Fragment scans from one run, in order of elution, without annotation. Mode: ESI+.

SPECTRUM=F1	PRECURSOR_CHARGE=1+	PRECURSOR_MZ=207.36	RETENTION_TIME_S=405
[55.11,27]
[57.13,57]
[83.17,7]
[89.15,100]
[101.20,7]
[107.18,2]
[130.22,3]
[133.22,14]
[145.27,3]
[149.21,5]
[151.25,11]
[207.36,2]

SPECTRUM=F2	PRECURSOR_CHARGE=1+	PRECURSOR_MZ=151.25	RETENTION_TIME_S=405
[55.11,9]
[67.12,28]
[79.13,4]
[81.15,11]
[89.15,92]
[93.16,9]
[95.14,4]
[95.18,46]
[105.17,6]
[107.18,4]
[123.20,100]
[133.22,4]
[141.23,26]
[151.22,28]
[151.25,5]
[151.26,2]

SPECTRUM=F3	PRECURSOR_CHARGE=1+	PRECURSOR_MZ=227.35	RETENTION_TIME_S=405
[81.11,3]
[91.14,8]
[93.16,10]
[99.14,8]
[107.19,10]
[109.17,7]
[119.20,8]
[121.22,23]
[131.22,9]
[135.18,2]
[145.25,30]
[149.24,30]
[163.27,36]
[173.27,9]
[181.30,11]
[191.30,50]
[209.32,100]
[227.35,9]

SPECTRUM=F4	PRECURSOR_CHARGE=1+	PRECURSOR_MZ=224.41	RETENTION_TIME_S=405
[55.11,18]
[57.13,33]
[83.17,8]
[89.15,100]
[93.16,4]
[101.20,10]
[107.18,4]
[114.08,3]
[121.18,2]
[130.22,4]
[133.22,29]
[145.27,14]
[151.25,37]
[160.13,2]
[165.22,3]
[173.54,2]
[207.36,41]
[224.35,7]

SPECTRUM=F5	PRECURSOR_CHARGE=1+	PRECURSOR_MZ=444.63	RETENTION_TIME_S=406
[319.40,18]
[319.43,29]
[333.46,46]
[351.45,36]
[351.49,46]
[361.49,34]
[365.48,32]
[365.52,40]
[379.48,33]
[379.51,55]
[383.51,29]
[383.55,28]
[393.54,79]
[397.54,34]
[411.54,44]
[411.57,100]
[429.60,36]

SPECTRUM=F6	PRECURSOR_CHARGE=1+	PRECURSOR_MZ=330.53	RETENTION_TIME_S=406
[124.24,3]
[193.28,3]
[198.34,2]
[207.31,2]
[235.33,3]
[253.36,3]
[263.35,2]
[267.39,4]
[277.38,2]
[281.38,3]
[286.50,4]
[295.41,4]
[313.44,4]
[330.53,100]
[330.57,12]
[330.59,3]

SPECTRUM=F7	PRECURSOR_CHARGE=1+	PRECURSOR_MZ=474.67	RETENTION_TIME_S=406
[319.43,30]
[347.46,29]
[361.49,43]
[375.52,30]
[379.51,53]
[389.51,34]
[393.54,48]
[407.50,15]
[407.54,56]
[411.57,42]
[421.57,60]
[421.60,44]
[425.57,39]
[439.60,100]
[439.63,52]
[440.60,31]
[457.62,32]
[457.66,23]
[474.69,19]
[474.72,38]
[474.76,31]

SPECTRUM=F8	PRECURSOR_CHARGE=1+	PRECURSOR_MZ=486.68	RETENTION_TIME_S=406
[187.28,38]
[345.48,28]
[373.50,38]
[387.53,27]
[391.53,42]
[401.52,26]
[405.56,53]
[419.51,16]
[419.55,48]
[423.58,30]
[433.58,50]
[433.62,46]
[437.58,38]
[451.61,100]
[451.64,68]
[451.70,15]
[452.61,39]
[469.64,44]
[469.67,29]
[486.71,36]
[486.77,17]

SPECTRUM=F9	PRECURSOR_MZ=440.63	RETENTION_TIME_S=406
[299.42,23]
[327.45,25]
[341.48,21]
[345.48,36]
[359.50,37]
[363.50,29]
[373.50,38]
[377.53,32]
[387.53,48]
[391.53,35]
[405.52,26]
[405.56,100]
[405.59,30]
[423.55,22]
[423.58,83]
[440.63,47]
[440.66,17]
[440.68,14]

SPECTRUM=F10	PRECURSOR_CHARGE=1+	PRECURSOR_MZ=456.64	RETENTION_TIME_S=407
[345.48,37]
[349.47,25]
[363.50,41]
[373.50,27]
[377.50,20]
[377.53,41]
[381.53,20]
[391.53,41]
[395.56,21]
[405.56,54]
[409.52,23]
[409.55,33]
[423.55,28]
[423.58,100]
[424.59,24]
[441.61,48]

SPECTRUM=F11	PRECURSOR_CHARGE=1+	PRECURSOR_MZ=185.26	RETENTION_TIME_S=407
[55.07,17]
[67.12,2]
[79.13,9]
[83.13,8]
[97.16,94]
[107.19,3]
[111.15,36]
[125.18,100]
[143.21,16]
[144.32,4]
[149.24,3]
[153.21,31]
[157.24,5]
[167.27,3]

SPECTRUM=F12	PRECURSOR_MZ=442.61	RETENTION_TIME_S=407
[329.46,32]
[347.46,43]
[361.49,39]
[361.52,34]
[365.48,35]
[375.48,37]
[375.52,38]
[379.51,45]
[389.51,34]
[389.54,55]
[393.51,45]
[407.54,94]
[407.57,100]
[425.57,76]
[425.60,59]
[442.61,41]
[442.70,18]

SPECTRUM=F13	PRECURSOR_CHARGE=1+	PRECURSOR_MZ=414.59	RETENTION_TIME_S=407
[275.40,25]
[303.42,40]
[321.41,26]
[321.45,41]
[331.45,29]
[335.48,42]
[349.47,46]
[353.47,29]
[353.51,35]
[363.50,51]
[367.47,26]
[367.50,36]
[381.50,51]
[381.53,100]
[399.52,27]
[399.56,49]

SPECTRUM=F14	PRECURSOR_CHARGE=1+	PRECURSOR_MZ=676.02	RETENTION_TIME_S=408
[176.28,13]
[177.29,2]
[206.32,3]
[354.54,4]
[601.94,25]
[602.00,1]
[602.95,12]
[658.06,1]
[676.02,100]
[676.07,2]

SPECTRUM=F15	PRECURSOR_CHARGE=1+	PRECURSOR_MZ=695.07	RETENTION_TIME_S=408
[86.18,4]
[87.13,34]
[89.15,15]
[103.14,59]
[117.17,100]
[118.17,4]
[131.20,4]
[133.22,18]
[147.21,4]
[161.24,14]
[166.81,4]
[173.54,6]
[177.29,3]
[219.34,4]
[294.46,5]
[354.54,34]
[355.55,8]
[555.57,4]
[601.04,4]
[623.87,4]
[677.10,4]
[677.91,5]
[677.97,4]
[678.03,5]
[680.21,3]
[695.01,9]
[695.07,24]
[695.13,8]

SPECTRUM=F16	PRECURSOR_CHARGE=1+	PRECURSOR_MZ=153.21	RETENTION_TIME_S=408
[55.07,56]
[55.11,8]
[69.14,4]
[79.13,27]
[81.15,6]
[83.13,8]
[93.16,11]
[95.14,8]
[97.16,63]
[107.19,7]
[111.15,6]
[125.18,100]
[125.22,13]
[135.21,6]
[143.21,27]
[153.21,21]
[153.24,27]

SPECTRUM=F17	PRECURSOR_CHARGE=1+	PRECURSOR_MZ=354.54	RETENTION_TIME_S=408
[80.13,14]
[88.13,26]
[95.18,20]
[140.21,7]
[161.26,6]
[166.25,8]
[175.29,8]
[202.32,14]
[203.31,8]
[205.33,6]
[234.38,14]
[262.40,17]
[294.46,61]
[295.47,8]
[322.48,6]
[354.54,100]

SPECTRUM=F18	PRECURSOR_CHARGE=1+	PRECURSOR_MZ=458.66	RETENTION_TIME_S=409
[319.43,34]
[347.46,48]
[347.49,31]
[361.49,31]
[365.48,53]
[379.51,48]
[393.51,57]
[393.54,46]
[397.54,44]
[407.54,48]
[407.57,61]
[411.54,54]
[425.57,100]
[425.60,79]
[443.59,48]
[443.63,34]

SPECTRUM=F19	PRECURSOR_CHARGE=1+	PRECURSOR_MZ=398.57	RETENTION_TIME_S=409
[257.37,29]
[275.40,26]
[285.39,24]
[289.39,24]
[303.42,40]
[317.45,41]
[321.45,24]
[331.45,31]
[335.48,44]
[345.48,38]
[349.47,34]
[363.50,100]
[363.54,22]
[381.50,24]
[381.53,80]
[398.57,30]
[398.66,23]

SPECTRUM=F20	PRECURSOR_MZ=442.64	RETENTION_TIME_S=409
[329.46,32]
[333.46,29]
[347.46,37]
[347.49,36]
[361.49,35]
[361.52,40]
[375.48,33]
[375.52,42]
[379.51,29]
[389.55,55]
[393.51,37]
[393.54,27]
[407.54,68]
[407.57,100]
[425.57,53]
[425.60,58]
[442.66,11]
[442.70,19]

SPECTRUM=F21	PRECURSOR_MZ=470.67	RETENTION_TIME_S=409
[357.49,29]
[375.52,35]
[385.51,22]
[389.55,44]
[393.54,26]
[403.54,37]
[407.57,38]
[417.57,52]
[417.60,29]
[421.57,39]
[435.56,32]
[435.60,100]
[435.63,40]
[436.60,26]
[453.59,25]
[453.63,62]
[453.66,17]
[470.67,26]
[470.70,20]
[470.72,17]

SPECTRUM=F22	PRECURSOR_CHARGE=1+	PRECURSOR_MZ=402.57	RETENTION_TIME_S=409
[86.18,49]
[229.38,55]
[257.40,47]
[261.37,33]
[279.40,26]
[289.39,43]
[307.42,54]
[321.45,44]
[325.45,34]
[335.44,42]
[339.48,50]
[349.47,41]
[353.47,42]
[367.50,95]
[385.53,55]
[402.63,31]
[402.66,100]

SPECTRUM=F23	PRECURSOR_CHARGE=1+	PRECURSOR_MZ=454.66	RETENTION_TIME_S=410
[313.45,29]
[341.48,27]
[359.47,27]
[359.51,39]
[373.53,38]
[387.53,34]
[391.53,30]
[391.56,31]
[401.56,55]
[405.52,38]
[405.56,38]
[419.55,53]
[419.59,100]
[437.58,49]
[437.61,78]
[454.62,28]
[454.66,50]
[454.69,20]

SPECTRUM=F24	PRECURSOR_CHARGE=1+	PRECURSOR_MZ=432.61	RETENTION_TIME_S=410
[259.35,12]
[277.38,11]
[291.41,13]
[305.40,11]
[319.43,17]
[337.46,23]
[347.46,15]
[351.45,10]
[351.49,18]
[365.48,28]
[369.52,14]
[379.51,24]
[383.51,22]
[397.54,43]
[415.57,17]
[432.63,11]
[432.67,100]
[432.70,21]

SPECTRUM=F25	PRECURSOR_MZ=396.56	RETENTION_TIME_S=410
[273.38,33]
[287.41,29]
[301.41,45]
[315.44,33]
[315.47,40]
[319.43,43]
[333.46,53]
[333.50,29]
[343.49,38]
[347.46,38]
[361.49,79]
[361.52,76]
[364.50,36]
[379.51,100]
[379.55,70]
[396.56,77]

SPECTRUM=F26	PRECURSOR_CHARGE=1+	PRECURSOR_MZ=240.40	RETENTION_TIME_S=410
[69.10,3]
[85.11,7]
[95.18,14]
[109.21,17]
[119.20,11]
[121.18,10]
[121.22,13]
[123.20,68]
[137.23,25]
[163.27,30]
[165.25,100]
[177.30,10]
[180.28,7]
[181.27,6]
[181.30,68]
[205.33,48]
[223.35,95]
[240.41,13]

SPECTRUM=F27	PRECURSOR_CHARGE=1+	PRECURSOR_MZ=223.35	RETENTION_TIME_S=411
[69.10,10]
[85.11,18]
[95.14,25]
[95.18,29]
[109.17,18]
[109.21,19]
[114.08,18]
[121.22,31]
[123.20,80]
[132.11,9]
[137.23,22]
[142.10,7]
[155.14,5]
[160.13,8]
[163.27,55]
[165.25,77]
[173.54,25]
[180.30,34]
[181.30,43]
[183.17,5]
[205.33,41]
[223.35,36]
[223.39,25]
[223.40,100]

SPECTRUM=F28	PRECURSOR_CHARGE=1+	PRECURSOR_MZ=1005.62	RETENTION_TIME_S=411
[99.14,4]
[104.01,4]
[108.72,4]
[115.67,4]
[116.28,4]
[119.34,4]
[130.63,5]
[133.22,5]
[139.03,5]
[142.15,6]
[143.12,5]
[149.80,5]
[173.54,100]
[181.63,7]
[257.37,7]
[268.37,8]
[274.91,7]
[295.46,8]
[319.37,8]
[330.58,7]
[371.86,7]
[596.28,7]

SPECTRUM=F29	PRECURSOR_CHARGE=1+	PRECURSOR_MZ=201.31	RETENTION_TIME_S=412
[55.07,3]
[67.12,6]
[81.15,22]
[95.18,58]
[105.17,9]
[107.19,5]
[109.17,12]
[123.20,100]
[133.20,6]
[141.23,13]
[151.23,96]
[155.26,17]
[169.25,9]
[183.28,9]
[201.29,5]
[201.33,7]
[201.35,18]

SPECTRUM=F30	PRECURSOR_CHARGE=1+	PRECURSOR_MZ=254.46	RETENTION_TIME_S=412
[69.14,100]
[101.16,93]
[118.20,56]
[149.24,22]
[163.24,22]
[177.23,10]
[177.27,39]
[186.33,42]
[195.25,12]
[195.29,39]
[198.28,54]
[222.32,36]
[223.28,8]
[223.32,23]
[236.36,48]
[237.35,27]
[254.39,49]
[254.44,26]
[254.46,97]

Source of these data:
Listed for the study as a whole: Synechococcus, environmental samples
Mass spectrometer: Orbitrap ID-X
This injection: extract: PPL solid-phase extraction; method: Orbitrap ID-X, positive mode, MS2
Study: DOM Interlab-LCMS 2021 - lab13
